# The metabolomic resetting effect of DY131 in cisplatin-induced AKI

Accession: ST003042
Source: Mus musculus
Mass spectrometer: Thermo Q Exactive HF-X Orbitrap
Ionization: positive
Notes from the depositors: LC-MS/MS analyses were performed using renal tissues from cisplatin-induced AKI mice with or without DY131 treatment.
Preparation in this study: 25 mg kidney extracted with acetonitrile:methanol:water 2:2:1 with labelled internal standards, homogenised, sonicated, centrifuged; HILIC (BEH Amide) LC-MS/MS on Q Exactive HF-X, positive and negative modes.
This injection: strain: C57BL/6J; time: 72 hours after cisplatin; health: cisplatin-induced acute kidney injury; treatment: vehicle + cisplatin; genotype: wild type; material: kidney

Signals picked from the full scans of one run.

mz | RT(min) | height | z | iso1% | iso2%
263.1 | 5.40 | 3.0e5 | - | - | -
243.1 | 5.40 | 2.3e5 | - | - | -
159.1 | 5.40 | 2.1e5 | - | - | -
344.0 | 5.40 | 1.9e5 | - | - | -
279.0 | 5.40 | 1.9e5 | - | - | -
383.1 | 5.40 | 1.6e5 | - | - | -
391.1 | 5.40 | 1.1e5 | - | - | -
271.2 | 5.40 | 1.0e5 | - | - | -
259.1 | 5.40 | 9.2e4 | - | - | -
151.1 | 5.40 | 8.3e4 | - | - | -
307.1 | 5.40 | 5.2e4 | - | - | -
323.0 | 5.41 | 8.0e4 | - | - | -
332.0 | 5.41 | 5.8e4 | - | - | -
310.1 | 5.43 | 1.4e5 | - | - | -
344.2 | 5.43 | 9.1e4 | - | - | -
304.2 | 5.43 | 8.5e4 | - | - | -
407.1 | 5.43 | 6.5e4 | - | - | -
91.1 | 5.44 | 1.6e5 | - | - | -
153.1 | 5.44 | 9.5e4 | - | - | -
144.1 | 5.46 | 3.9e5 | - | - | -
203.3 | 5.46 | 1.5e5 | - | - | -
108.1 | 5.47 | 5.9e4 | - | - | -
109.1 | 5.47 | 5.0e4 | - | - | -
277.1 | 5.49 | 2.6e5 | - | - | -
208.2 | 5.49 | 2.5e5 | - | - | -
361.1 | 5.49 | 7.8e4 | - | - | -
430.2 | 5.49 | 7.5e4 | - | - | -
84.1 | 5.50 | 4.0e5 | - | - | -
128.1 | 5.50 | 2.6e5 | - | - | -
85.0 | 5.50 | 2.1e5 | - | - | -
174.1 | 5.50 | 2.0e5 | - | - | -
314.9 | 5.50 | 1.5e5 | - | - | -
98.1 | 5.50 | 1.5e5 | - | - | -
299.1 | 5.50 | 7.0e4 | - | - | -
157.1 | 5.52 | 2.1e5 | - | - | -
255.1 | 5.52 | 1.5e5 | 1 | 23 | -
269.1 | 5.52 | 7.0e4 | - | - | -
137.1 | 5.54 | 3.9e5 | - | - | -
339.1 | 5.54 | 1.3e5 | - | - | -
307.0 | 5.54 | 7.3e4 | - | - | -
160.9 | 5.55 | 2.4e5 | - | - | -
159.1 | 5.55 | 9.3e4 | - | - | -
194.0 | 5.57 | 3.4e5 | - | - | -
189.1 | 5.57 | 2.0e5 | - | - | -
278.9 | 5.57 | 1.4e5 | - | - | -
140.1 | 5.57 | 1.0e5 | - | - | -
316.9 | 5.58 | 3.3e5 | - | - | -
280.9 | 5.58 | 2.9e5 | - | - | -
184.9 | 5.58 | 2.5e5 | - | - | -
218.9 | 5.58 | 2.5e5 | - | - | -
282.9 | 5.58 | 1.3e5 | - | - | -
223.0 | 5.58 | 1.1e5 | - | - | -
806.7 | 5.60 | 1.4e5 | - | - | -
380.8 | 5.60 | 1.2e5 | - | - | -
388.9 | 5.60 | 9.8e4 | - | - | -
273.9 | 5.60 | 7.1e4 | - | - | -
1018.7 | 5.61 | 4.1e5 | - | - | -
472.8 | 5.61 | 4.0e5 | - | - | -
728.8 | 5.61 | 3.9e5 | - | - | -
192.9 | 5.61 | 3.5e5 | - | - | -
924.7 | 5.61 | 3.5e5 | - | - | -
570.8 | 5.61 | 3.5e5 | - | - | -
392.9 | 5.61 | 3.2e5 | - | - | -
112.9 | 5.61 | 2.6e5 | - | - | -
201.9 | 5.61 | 2.5e5 | - | - | -
378.8 | 5.61 | 2.1e5 | - | - | -
768.7 | 5.61 | 2.0e5 | - | - | -
318.9 | 5.61 | 1.9e5 | - | - | -
670.8 | 5.61 | 1.7e5 | - | - | -
964.7 | 5.61 | 1.6e5 | - | - | -
220.9 | 5.61 | 1.5e5 | - | - | -
866.7 | 5.61 | 1.3e5 | - | - | -
194.9 | 5.61 | 1.2e5 | - | - | -
123.9 | 5.61 | 7.5e4 | - | - | -
82.0 | 5.61 | 6.9e4 | - | - | -
1020.7 | 5.63 | 3.6e5 | - | - | -
584.8 | 5.63 | 2.7e5 | - | - | -
804.7 | 5.63 | 1.8e5 | - | - | -
414.8 | 5.63 | 9.3e4 | - | - | -
376.9 | 5.63 | 8.7e4 | - | - | -
902.6 | 5.63 | 7.0e4 | - | - | -
114.9 | 5.63 | 6.5e4 | - | - | -
294.9 | 5.64 | 2.9e5 | - | - | -
274.9 | 5.64 | 1.7e5 | - | - | -
150.9 | 5.64 | 5.6e4 | - | - | -
330.8 | 5.66 | 2.5e5 | - | - | -
412.8 | 5.66 | 1.7e5 | - | - | -
428.8 | 5.66 | 1.5e5 | - | - | -
190.0 | 5.66 | 7.4e4 | - | - | -
242.1 | 5.67 | 2.5e5 | - | - | -
314.8 | 5.67 | 2.5e5 | - | - | -
370.8 | 5.67 | 1.1e5 | - | - | -
140.1 | 5.67 | 9.8e4 | - | - | -
160.9 | 5.69 | 2.7e5 | - | - | -
227.0 | 5.69 | 7.1e4 | - | - | -
350.9 | 5.69 | 4.4e4 | - | - | -
133.1 | 5.69 | 4.0e4 | - | - | -
167.1 | 5.70 | 1.2e5 | - | - | -
127.1 | 5.72 | 3.0e5 | - | - | -
164.1 | 5.72 | 1.8e5 | - | - | -
